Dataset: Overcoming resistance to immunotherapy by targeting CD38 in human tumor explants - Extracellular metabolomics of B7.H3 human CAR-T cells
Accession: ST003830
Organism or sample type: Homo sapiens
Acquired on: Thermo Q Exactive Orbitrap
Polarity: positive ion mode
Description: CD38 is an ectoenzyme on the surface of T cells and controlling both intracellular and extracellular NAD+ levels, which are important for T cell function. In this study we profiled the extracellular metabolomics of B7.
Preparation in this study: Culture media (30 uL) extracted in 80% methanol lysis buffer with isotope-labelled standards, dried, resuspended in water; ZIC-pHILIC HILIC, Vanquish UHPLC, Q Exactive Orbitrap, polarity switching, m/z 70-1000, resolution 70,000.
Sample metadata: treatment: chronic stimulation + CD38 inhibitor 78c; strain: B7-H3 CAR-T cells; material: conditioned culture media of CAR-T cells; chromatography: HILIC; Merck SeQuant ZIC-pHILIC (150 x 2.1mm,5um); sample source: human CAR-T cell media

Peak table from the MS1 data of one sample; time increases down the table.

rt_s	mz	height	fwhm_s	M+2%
811	112.076	8.7e5	17	-
811	101.107	6.3e5	15	-
811	90.095	5.2e5	13	-
811	99.092	4.0e5	21	-
811	207.051	3.8e5	22	-
813	147.119	2.5e6	17	-
813	83.060	2.4e6	104	-
813	130.091	1.3e6	17	-
813	110.071	6.9e5	68	-
814	315.188	4.9e5	19	-
814	714.561	3.7e5	22	-
816	147.122	4.7e5	15	-
818	118.086	3.5e6	6	-
818	147.161	6.3e5	21	-
823	146.081	2.0e6	68	-
823	233.124	3.7e5	11	-
824	70.065	5.3e5	8	-
826	253.096	4.6e5	13	-
826	128.954	4.2e5	12	-
830	219.083	1.5e6	12	-
830	714.476	3.9e5	5	-
832	393.194	9.8e5	13	-
834	157.108	1.9e6	8	-
834	175.100	1.2e6	5	-
835	175.179	2.2e6	9	-
835	73.063	3.6e5	7	-
836	372.216	1.1e6	23	-
836	238.115	6.4e5	28	-
836	175.077	4.5e5	10	-
836	175.162	4.1e5	23	-
838	175.106	2.5e6	20	-
838	129.114	5.3e5	23	-
838	74.024	4.8e5	13	-
839	175.104	2.2e6	9	-
840	70.065	3.6e6	12	-
840	175.132	2.4e6	20	-
840	114.103	2.0e6	23	-
840	179.091	9.6e5	30	-
840	714.725	7.4e5	7	-
840	292.198	5.3e5	27	-
841	697.454	3.7e6	17	-
841	893.546	8.2e5	8	-
841	175.372	4.8e5	14	-
841	235.098	4.6e5	22	-
842	719.436	2.2e6	21	-
842	545.326	2.0e6	25	-
842	871.565	1.5e6	14	-
842	213.075	7.7e5	35	-
842	73.063	7.1e5	7	-
842	351.236	6.9e5	17	-
843	145.108	2.1e6	22	-
843	74.024	5.9e5	13	-
845	175.058	3.8e6	11	-
845	175.178	1.9e6	5	-
845	212.151	9.0e5	48	-
845	178.127	5.9e5	21	-
845	87.079	5.5e5	23	-
846	157.109	3.4e6	20	-
846	175.134	1.8e6	23	-
846	131.129	1.2e6	25	-
846	131.101	1.0e6	22	-
846	184.124	8.2e5	22	-
846	359.239	6.3e5	20	-
846	174.867	6.2e5	22	-
846	198.105	5.6e5	31	-
846	73.063	4.9e5	7	-
846	113.071	4.6e5	42	-
847	112.087	2.7e6	164	-
847	175.093	1.7e6	9	-
848	720.437	6.0e5	20	-
848	546.328	5.7e5	25	-
849	387.210	7.7e5	31	-
849	175.083	4.2e5	13	-
850	175.179	2.4e6	7	-
850	146.093	6.3e5	24	-
851	175.143	1.5e6	10	-
851	175.097	9.4e5	9	-
851	567.307	6.4e5	12	-
853	146.165	9.3e5	37	-
853	741.417	3.8e5	27	-
855	393.194	1.0e6	13	-
855	175.100	6.8e5	5	-
855	175.158	4.8e5	7	-
855	175.078	3.7e5	13	-
856	118.086	3.7e6	7	-
857	219.083	1.7e6	16	-
857	235.057	4.0e5	15	-
862	177.087	1.2e6	35	-
862	194.085	4.8e5	202	-
863	128.071	2.9e6	5	-
863	89.071	1.4e6	34	-
865	154.109	4.5e5	75	-
868	144.113	7.0e5	16	-
868	158.154	5.7e5	208	-
868	253.096	5.1e5	36	-
869	175.055	4.2e5	7	-
871	104.071	1.6e6	5	-
871	190.132	4.7e5	18	-
872	175.179	4.2e5	6	-
875	128.071	3.3e6	12	-
875	146.081	2.3e6	178	-
875	83.060	2.0e6	176	-
875	164.067	5.6e5	183	-
875	144.982	5.4e5	195	-
877	124.087	7.3e5	304	-
881	235.093	1.0e6	23	-
882	116.071	1.9e6	15	-
884	129.066	6.2e5	66	-
884	70.065	3.8e5	31	-
886	104.071	2.2e6	15	-
886	130.050	1.2e6	26	-
886	250.140	5.9e5	29	-
894	110.071	5.4e5	173	-
894	155.107	4.1e5	188	-
897	120.066	5.4e5	168	-
904	147.077	2.1e6	88	-
904	152.047	6.7e5	194	-
905	104.071	2.5e6	19	-
905	130.159	1.9e6	204	-
905	130.050	1.4e6	102	-
905	123.040	9.2e5	141	-
905	228.196	8.0e5	189	-
905	309.129	3.6e5	6	-
907	175.112	8.0e5	24	-
910	190.108	9.1e5	172	-
916	175.113	5.3e5	15	-
917	194.118	5.8e5	186	-
921	171.113	3.2e6	75	-
921	119.082	1.6e6	43	-
921	166.071	4.0e5	118	-
925	257.933	9.8e5	19	-
925	262.888	4.4e5	17	-
932	171.113	3.1e6	7	-
932	104.071	2.6e6	112	-
932	114.092	2.2e6	180	-
932	168.139	5.7e5	190	-
947	202.180	4.9e5	218	-
953	236.124	4.3e5	34	-
960	367.183	1.6e6	63	-
962	128.071	2.3e6	91	-
967	171.113	3.2e6	68	-
967	88.076	1.1e6	193	-
967	128.107	4.3e5	190	-
969	109.101	4.3e5	190	-
979	151.601	1.1e6	27	-
983	176.103	6.8e5	26	-
993	214.091	5.8e5	197	-
1004	172.133	2.7e6	189	-
1004	133.105	5.0e5	168	-
1005	239.139	1.6e6	188	-
1005	261.121	4.1e5	147	-
1007	171.113	2.8e6	42	-
1014	163.072	2.1e6	26	-
1020	374.904	3.8e5	101	-
1023	74.097	4.7e5	216	-
1029	143.040	9.3e5	183	-
1030	128.954	2.9e6	40	-
1033	337.172	2.1e6	5	-
1033	148.061	4.6e5	166	-
1033	105.066	4.1e5	27	-
1041	135.077	6.7e5	21	-
1042	544.247	7.9e5	19	-
1044	146.165	1.2e6	53	-
1044	526.236	1.2e6	28	-
1045	194.115	1.2e6	13	-
1046	140.972	5.1e5	13	-
1048	234.077	1.5e6	17	-
1048	88.076	6.8e5	7	-
1049	180.964	4.9e5	13	-
1050	83.060	1.1e6	23	-
1053	128.945	1.0e6	27	-
1053	128.967	6.6e5	29	-
1057	358.918	1.1e6	23	-
1057	616.815	6.5e5	24	-
1057	274.789	4.0e5	33	-
1058	234.908	1.5e6	26	-
1058	729.794	9.9e5	19	-
1058	593.807	7.8e5	23	-
1058	700.797	6.2e5	17	-
1058	466.887	4.6e5	17	-
1058	70.753	3.6e5	24	-
1059	694.848	3.1e6	27	-
1059	128.947	2.3e6	11	-
1059	128.992	1.9e6	24	-
1059	677.814	1.2e6	23	-
1059	554.815	1.2e6	24	-
1059	170.950	1.0e6	31	-
1059	509.850	1.0e6	27	-
1059	526.832	9.9e5	25	-
1059	128.963	9.0e5	11	-
1059	711.756	7.2e5	24	-
1059	274.890	6.1e5	22	-
1059	908.746	4.7e5	19	-
1059	292.876	4.5e5	26	-
1059	792.295	4.4e5	17	-
1059	209.942	4.3e5	8	-
1059	302.905	3.8e5	27	-
1059	697.322	3.6e5	8	-
1060	864.785	2.0e6	22	-
1060	625.787	1.1e6	18	-
